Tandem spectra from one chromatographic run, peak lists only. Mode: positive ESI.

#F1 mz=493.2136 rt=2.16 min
433.154: 1.00
377.091: 0.36
335.176: 0.16
321.029: 0.15
279.114: 0.09
271.206: 0.07
223.052: 0.07
215.143: 0.05
434.275: 0.02

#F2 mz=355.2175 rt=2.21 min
295.195: 1.00
313.206: 0.35
355.214: 0.05
331.217: 0.03

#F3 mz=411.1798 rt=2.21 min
133.065: 1.00
411.180: 0.63
277.106: 0.10
310.174: 0.08
243.102: 0.05
351.292: 0.05
135.081: 0.04
351.229: 0.04
393.337: 0.04
169.098: 0.03
261.113: 0.03
213.092: 0.03
327.078: 0.03
323.256: 0.03
215.111: 0.02

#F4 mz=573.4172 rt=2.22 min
573.415: 1.00
453.183: 0.25
471.195: 0.09
513.207: 0.04
532.169: 0.04
531.173: 0.02
513.237: 0.01
184.073: 0.01
456.138: 0.01
261.048: 0.01
311.294: 0.01
295.196: 0.01
457.147: 0.01
454.189: 0.01

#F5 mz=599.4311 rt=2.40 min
599.430: 1.00
589.430: 0.38
261.042: 0.13
321.210: 0.12
539.322: 0.11
279.052: 0.09
104.107: 0.09
217.052: 0.08
479.198: 0.08
235.065: 0.08
563.325: 0.06
321.032: 0.05
339.225: 0.05
543.295: 0.04
539.192: 0.04
539.171: 0.04
524.373: 0.04
470.224: 0.04
597.420: 0.03
540.307: 0.03
559.179: 0.03
510.760: 0.03
433.154: 0.03
377.087: 0.02
460.220: 0.02
441.761: 0.02
435.221: 0.02
281.245: 0.02
59.063: 0.02
105.113: 0.02
581.285: 0.02
582.254: 0.02
554.348: 0.02
546.357: 0.02
539.130: 0.02
506.360: 0.02

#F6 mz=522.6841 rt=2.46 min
184.072: 1.00
403.216: 0.52
504.343: 0.41
463.226: 0.24
104.108: 0.21
59.064: 0.09
445.273: 0.05
211.095: 0.05
339.285: 0.04
185.076: 0.02

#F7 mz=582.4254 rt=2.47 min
524.371: 1.00
487.279: 0.18
184.073: 0.15
441.765: 0.13
341.307: 0.08
506.361: 0.06
582.425: 0.06
219.174: 0.04
104.108: 0.03
300.291: 0.03
146.981: 0.03
546.405: 0.02

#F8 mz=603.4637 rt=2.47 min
321.210: 1.00
603.464: 0.91
339.220: 0.30
487.278: 0.06
546.346: 0.03

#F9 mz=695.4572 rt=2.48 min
554.335: 1.00
695.465: 0.65
554.834: 0.43
562.319: 0.15
104.108: 0.13
262.081: 0.07
524.793: 0.07
605.189: 0.07
635.255: 0.06
664.266: 0.06
203.008: 0.06
506.293: 0.06
487.276: 0.05
546.352: 0.05
665.274: 0.05
605.219: 0.03
185.077: 0.02
59.063: 0.02
635.193: 0.02
635.495: 0.02
184.071: 0.02

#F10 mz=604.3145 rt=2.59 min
604.315: 1.00
546.353: 0.23
487.281: 0.12
321.210: 0.03
322.214: 0.03
104.108: 0.01
339.223: 0.01
341.305: 0.01
441.321: 0.01
146.982: 0.01
465.232: 0.01

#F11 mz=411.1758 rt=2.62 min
411.176: 1.00
133.065: 0.43
310.212: 0.07
328.216: 0.06
309.215: 0.05
277.108: 0.04
194.107: 0.03
135.079: 0.03
165.069: 0.02
119.088: 0.02
243.101: 0.02
196.125: 0.02
185.100: 0.02
307.104: 0.02
105.072: 0.02
209.131: 0.01
181.102: 0.01
351.325: 0.01
310.226: 0.01
179.084: 0.01
97.031: 0.01
215.106: 0.01
197.130: 0.01
178.076: 0.01

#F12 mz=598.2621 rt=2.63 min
581.243: 1.00
525.181: 0.47
598.268: 0.25
469.117: 0.09
337.024: 0.04
393.093: 0.02
239.046: 0.02

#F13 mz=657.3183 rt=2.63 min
640.315: 1.00
584.253: 0.31
638.308: 0.30
637.305: 0.29
583.251: 0.11
582.247: 0.11
581.242: 0.10
639.310: 0.08
528.190: 0.06
527.188: 0.05
525.179: 0.03
654.329: 0.03
655.336: 0.03
526.184: 0.03
648.799: 0.03

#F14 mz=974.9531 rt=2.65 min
637.306: 1.00
659.289: 0.75
974.960: 0.57
638.310: 0.20
654.332: 0.17
660.290: 0.15
581.243: 0.14
655.336: 0.03
966.445: 0.03
966.948: 0.03
582.246: 0.02

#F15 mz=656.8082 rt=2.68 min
637.307: 1.00
640.316: 0.98
581.245: 0.40
639.313: 0.32
584.253: 0.29
638.311: 0.24
656.811: 0.20
583.251: 0.20
654.334: 0.13
582.248: 0.11
525.182: 0.10
527.188: 0.06
528.191: 0.05
648.300: 0.03
526.185: 0.03
393.088: 0.03
337.026: 0.03
648.799: 0.02

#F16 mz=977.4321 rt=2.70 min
659.289: 1.00
977.440: 0.70
660.293: 0.21
659.790: 0.03

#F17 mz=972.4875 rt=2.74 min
637.306: 1.00
654.331: 0.31
972.480: 0.21
638.309: 0.18
581.243: 0.12
655.337: 0.06

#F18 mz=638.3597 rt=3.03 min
582.247: 1.00
638.362: 0.34
526.185: 0.22
581.245: 0.12
100.112: 0.05
337.024: 0.05
525.180: 0.05
393.092: 0.04
553.254: 0.04
338.027: 0.04
539.261: 0.04
469.122: 0.03
470.123: 0.02

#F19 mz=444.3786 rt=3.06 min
324.229: 1.00
342.240: 0.44
59.062: 0.37
444.376: 0.35
384.248: 0.26
323.226: 0.20
427.343: 0.16
345.278: 0.14
384.287: 0.13
310.213: 0.13
402.259: 0.12
409.363: 0.10
325.313: 0.09
121.100: 0.08
395.311: 0.08
311.301: 0.07
269.236: 0.06
267.269: 0.06
100.114: 0.06
427.278: 0.04
377.309: 0.04
349.303: 0.04
341.234: 0.04
79.061: 0.03
309.213: 0.03
123.113: 0.02

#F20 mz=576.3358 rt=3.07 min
531.273: 1.00
576.333: 0.45
119.085: 0.36
397.201: 0.17
411.182: 0.11
263.129: 0.11
133.064: 0.06
307.123: 0.06
235.144: 0.04
553.258: 0.04
135.080: 0.03
279.125: 0.02
111.042: 0.02
243.102: 0.02

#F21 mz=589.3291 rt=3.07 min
589.327: 1.00
59.062: 0.34
309.203: 0.14
337.235: 0.02
587.567: 0.02
529.192: 0.02
426.322: 0.02
343.195: 0.01

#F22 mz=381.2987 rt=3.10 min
381.298: 1.00
323.228: 0.16
349.310: 0.07
363.320: 0.05
331.302: 0.03
135.116: 0.03
341.240: 0.03
260.958: 0.03
307.294: 0.02
321.212: 0.02
363.346: 0.01
137.132: 0.01
185.099: 0.01
157.102: 0.01
137.061: 0.01
102.130: 0.01
57.076: 0.01

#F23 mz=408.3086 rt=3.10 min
408.311: 1.00
250.178: 0.89
221.174: 0.62
266.172: 0.37
406.295: 0.26
362.302: 0.24
391.340: 0.15
195.122: 0.13
81.020: 0.12
206.153: 0.11
178.117: 0.09
220.164: 0.09
164.105: 0.08
150.090: 0.06
151.096: 0.06
133.086: 0.05
248.161: 0.05
222.180: 0.05
123.066: 0.04
136.073: 0.04
192.136: 0.04
307.252: 0.04
367.219: 0.04
348.265: 0.04
149.023: 0.03
89.061: 0.03
236.161: 0.03
94.027: 0.03
108.043: 0.03
325.261: 0.03
95.088: 0.02
249.166: 0.02
179.128: 0.02
367.283: 0.02
350.306: 0.02

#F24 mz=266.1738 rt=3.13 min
266.173: 1.00
150.027: 0.38
149.023: 0.24
206.089: 0.06
249.118: 0.03
224.105: 0.03
140.112: 0.03
183.080: 0.02

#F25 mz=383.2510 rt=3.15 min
323.226: 1.00
341.237: 0.35
383.254: 0.28
359.249: 0.03
301.142: 0.02

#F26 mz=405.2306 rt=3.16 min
405.228: 1.00
323.225: 0.73
341.235: 0.33
364.251: 0.08
345.215: 0.07
345.247: 0.06
359.247: 0.06
322.190: 0.04
149.024: 0.04
361.315: 0.03
327.289: 0.03
345.291: 0.03
345.156: 0.02
71.090: 0.02

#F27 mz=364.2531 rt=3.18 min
323.226: 1.00
329.295: 0.38
341.236: 0.31
347.306: 0.21
364.253: 0.08
255.259: 0.05
254.257: 0.03
359.243: 0.03
327.289: 0.03
253.249: 0.03
273.267: 0.02
57.072: 0.02

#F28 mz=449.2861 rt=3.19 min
367.282: 1.00
449.284: 0.28
389.260: 0.24
104.993: 0.08
315.226: 0.07
323.226: 0.04
431.388: 0.03
366.127: 0.03
407.265: 0.03
59.062: 0.03

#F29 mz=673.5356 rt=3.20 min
329.242: 1.00
673.536: 0.45
367.282: 0.16
389.264: 0.05
613.501: 0.04

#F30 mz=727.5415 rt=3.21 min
667.519: 1.00
443.268: 0.18
309.209: 0.12
727.539: 0.07
383.247: 0.05
327.221: 0.04
323.227: 0.03

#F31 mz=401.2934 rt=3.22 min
312.297: 1.00
401.296: 0.92
341.096: 0.42
323.221: 0.32
311.309: 0.23
341.229: 0.22
383.267: 0.20
88.083: 0.13
121.102: 0.10
364.877: 0.07
189.025: 0.05
365.315: 0.03
341.204: 0.03
323.245: 0.03

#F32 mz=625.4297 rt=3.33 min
625.432: 1.00
565.233: 0.21
509.188: 0.09
219.175: 0.07
589.360: 0.03
565.355: 0.02
564.223: 0.02
565.263: 0.01
565.304: 0.01
547.195: 0.01
505.183: 0.01
279.118: 0.01
430.346: 0.01
405.233: 0.01
393.083: 0.01
623.447: 0.01
329.158: 0.01
566.204: 0.01
565.139: 0.01
565.328: 0.01
538.412: 0.01
423.232: 0.01
104.106: 0.01
197.074: 0.01
313.273: 0.01
311.191: 0.01
100.114: 0.01
589.180: 0.01
567.244: 0.01
566.243: 0.01
238.923: 0.01
59.060: 0.01
131.089: 0.01
523.397: 0.01
505.332: 0.01
203.140: 0.01

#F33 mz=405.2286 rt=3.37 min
405.229: 1.00
323.226: 0.19
341.235: 0.11
364.259: 0.08
345.290: 0.06
387.343: 0.05
387.326: 0.03
370.302: 0.02
289.216: 0.02
149.027: 0.02
259.036: 0.02
241.023: 0.02
345.335: 0.01
133.069: 0.01
123.121: 0.01
67.056: 0.01
347.224: 0.01
256.965: 0.01
223.061: 0.01
59.074: 0.01
81.070: 0.01
55.054: 0.01

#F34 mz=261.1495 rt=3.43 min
98.975: 1.00
160.034: 0.50
140.002: 0.45
159.032: 0.25
159.999: 0.23
158.996: 0.21
99.978: 0.18
141.004: 0.16
201.064: 0.13
177.005: 0.12
141.038: 0.11
116.985: 0.10
220.093: 0.09
159.044: 0.08
54.990: 0.07
99.987: 0.06

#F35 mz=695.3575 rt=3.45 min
695.363: 1.00
59.062: 0.13
637.345: 0.03
693.163: 0.02
580.531: 0.01

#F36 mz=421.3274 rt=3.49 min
421.327: 1.00
404.347: 0.25
386.331: 0.22
338.964: 0.13
361.314: 0.09
256.965: 0.09
325.043: 0.09
256.999: 0.08
275.011: 0.06
214.954: 0.06
371.294: 0.04
326.035: 0.04
180.986: 0.04
314.004: 0.04
198.959: 0.03
173.134: 0.03
301.002: 0.02
85.100: 0.02
403.364: 0.01

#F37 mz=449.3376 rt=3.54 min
59.062: 1.00
431.359: 0.10
389.259: 0.09
417.298: 0.04
377.137: 0.02
184.076: 0.02

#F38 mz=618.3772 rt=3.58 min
618.377: 1.00
88.114: 0.39
531.274: 0.37
88.076: 0.14
397.203: 0.09
119.084: 0.08
506.194: 0.07
441.323: 0.05
307.119: 0.03
133.065: 0.03
562.261: 0.02
476.933: 0.02
235.146: 0.02
556.841: 0.02
91.055: 0.01
338.973: 0.01

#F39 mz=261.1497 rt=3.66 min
98.974: 1.00
159.032: 0.59
139.998: 0.55
158.994: 0.38
141.004: 0.33
160.034: 0.28
99.980: 0.20

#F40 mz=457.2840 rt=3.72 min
457.285: 1.00
323.227: 0.70
401.224: 0.38
337.241: 0.35
341.238: 0.25
397.292: 0.25
397.266: 0.16
345.163: 0.13
355.252: 0.13
289.098: 0.06
173.043: 0.06
285.167: 0.05
415.302: 0.04
379.259: 0.04
408.358: 0.03
155.031: 0.02
415.271: 0.02
59.061: 0.02
439.274: 0.02
359.246: 0.02
416.274: 0.02
396.923: 0.02
374.961: 0.01
374.974: 0.01
373.259: 0.01

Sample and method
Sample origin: Ovis aries
Treatment: gestational BPA
Material: plasma
Dose: high
Project: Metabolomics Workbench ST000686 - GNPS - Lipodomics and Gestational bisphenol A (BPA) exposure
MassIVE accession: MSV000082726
